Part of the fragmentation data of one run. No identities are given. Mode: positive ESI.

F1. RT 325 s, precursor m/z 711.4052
{197.126, 10%}; {199.106, 41%}; {227.101, 56%}; {229.117, 25%}; {229.152, 9%}; {296.196, 9%}; {298.174, 33%}; {342.179, 16%}; {344.180, 100%}; {345.181, 20%}; {397.244, 30%}; {427.271, 9%}; {455.264, 20%}; {496.312, 30%}; {497.314, 9%}; {555.326, 9%}; {583.322, 38%}; {584.325, 12%}.

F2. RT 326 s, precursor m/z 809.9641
{200.137, 5%}; {229.151, 4%}; {263.138, 34%}; {264.142, 7%}; {308.196, 4%}; {360.190, 100%}; {361.194, 20%}; {537.300, 4%}; {638.350, 7%}.

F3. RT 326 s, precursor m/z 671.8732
{169.132, 57%}; {197.127, 100%}; {198.131, 14%}; {199.105, 41%}; {217.132, 12%}; {227.102, 53%}; {229.116, 22%}; {229.152, 17%}; {245.124, 15%}; {247.127, 12%}; {296.195, 83%}; {297.195, 14%}; {342.180, 18%}; {344.181, 76%}; {345.185, 11%}; {395.264, 19%}; {455.262, 17%}; {583.323, 30%}.

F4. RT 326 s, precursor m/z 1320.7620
{197.126, 4%}; {296.195, 8%}; {367.271, 4%}; {395.262, 8%}; {455.258, 4%}; {492.321, 5%}; {583.325, 17%}; {584.327, 8%}; {682.388, 6%}; {849.516, 12%}; {850.536, 4%}; {926.502, 45%}; {927.505, 27%}; {928.502, 7%}; {977.585, 19%}; {978.588, 16%}; {1025.584, 4%}; {1320.763, 100%}.

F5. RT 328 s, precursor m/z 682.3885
{173.129, 13%}; {197.128, 11%}; {217.132, 13%}; {226.117, 25%}; {229.153, 24%}; {230.108, 15%}; {245.126, 14%}; {263.138, 80%}; {296.197, 12%}; {340.158, 19%}; {360.190, 100%}; {361.194, 33%}; {409.242, 13%}; {425.247, 12%}; {453.245, 32%}; {537.296, 16%}; {638.348, 13%}; {653.359, 18%}.

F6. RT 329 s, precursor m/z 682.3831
{169.119, 17%}; {169.143, 19%}; {173.108, 18%}; {183.142, 20%}; {197.117, 18%}; {197.137, 20%}; {229.137, 15%}; {263.121, 49%}; {263.150, 59%}; {264.114, 15%}; {296.179, 21%}; {340.166, 26%}; {360.184, 100%}; {361.189, 27%}; {453.210, 16%}; {453.246, 25%}; {638.372, 16%}; {653.358, 23%}.

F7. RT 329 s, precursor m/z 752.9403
{183.148, 10%}; {211.143, 7%}; {217.080, 6%}; {217.132, 7%}; {227.098, 6%}; {229.151, 26%}; {230.110, 5%}; {245.111, 6%}; {263.134, 73%}; {264.137, 7%}; {342.177, 5%}; {360.188, 100%}; {361.191, 28%}; {383.224, 18%}; {384.225, 6%}; {627.352, 5%}; {638.362, 7%}; {751.435, 7%}.

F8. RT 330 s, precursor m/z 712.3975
{197.137, 20%}; {199.110, 40%}; {211.146, 21%}; {227.071, 34%}; {227.104, 65%}; {229.122, 38%}; {229.155, 31%}; {244.125, 20%}; {245.124, 21%}; {298.151, 16%}; {298.191, 29%}; {344.181, 100%}; {345.182, 25%}; {369.250, 18%}; {397.244, 27%}; {496.296, 17%}; {583.325, 26%}; {584.322, 14%}.

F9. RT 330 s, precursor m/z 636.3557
{120.079, 39%}; {166.083, 38%}; {171.146, 45%}; {185.162, 20%}; {199.103, 36%}; {217.132, 30%}; {227.099, 87%}; {229.153, 23%}; {245.124, 25%}; {265.150, 18%}; {342.174, 31%}; {427.269, 27%}; {455.266, 39%}; {472.284, 22%}; {486.274, 26%}; {491.247, 20%}; {583.321, 100%}; {584.323, 40%}.

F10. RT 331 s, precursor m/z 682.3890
{120.077, 12%}; {169.130, 17%}; {173.124, 14%}; {183.152, 12%}; {197.125, 28%}; {226.118, 20%}; {227.118, 14%}; {229.157, 13%}; {245.127, 15%}; {263.136, 65%}; {296.195, 12%}; {313.148, 13%}; {340.161, 33%}; {360.190, 100%}; {361.192, 30%}; {425.253, 11%}; {453.251, 24%}; {527.281, 11%}.

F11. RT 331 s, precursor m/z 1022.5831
{197.125, 4%}; {244.131, 4%}; {263.106, 6%}; {263.139, 18%}; {360.193, 100%}; {361.196, 20%}; {635.354, 5%}; {653.370, 14%}; {654.360, 5%}.

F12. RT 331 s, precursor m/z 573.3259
{110.067, 35%}; {116.089, 13%}; {171.076, 41%}; {183.147, 16%}; {199.110, 14%}; {211.138, 22%}; {215.126, 14%}; {219.080, 27%}; {223.150, 27%}; {227.093, 18%}; {229.117, 20%}; {229.151, 100%}; {245.124, 15%}; {251.146, 23%}; {279.139, 14%}; {348.189, 17%}; {358.183, 16%}; {461.296, 15%}.

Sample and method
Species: Staphylococcus aureus
Mass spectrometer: impact
Method: positive polarity, MS2
Medium: CA-MHB
Time: 1.0 h
Strain: LAC
Data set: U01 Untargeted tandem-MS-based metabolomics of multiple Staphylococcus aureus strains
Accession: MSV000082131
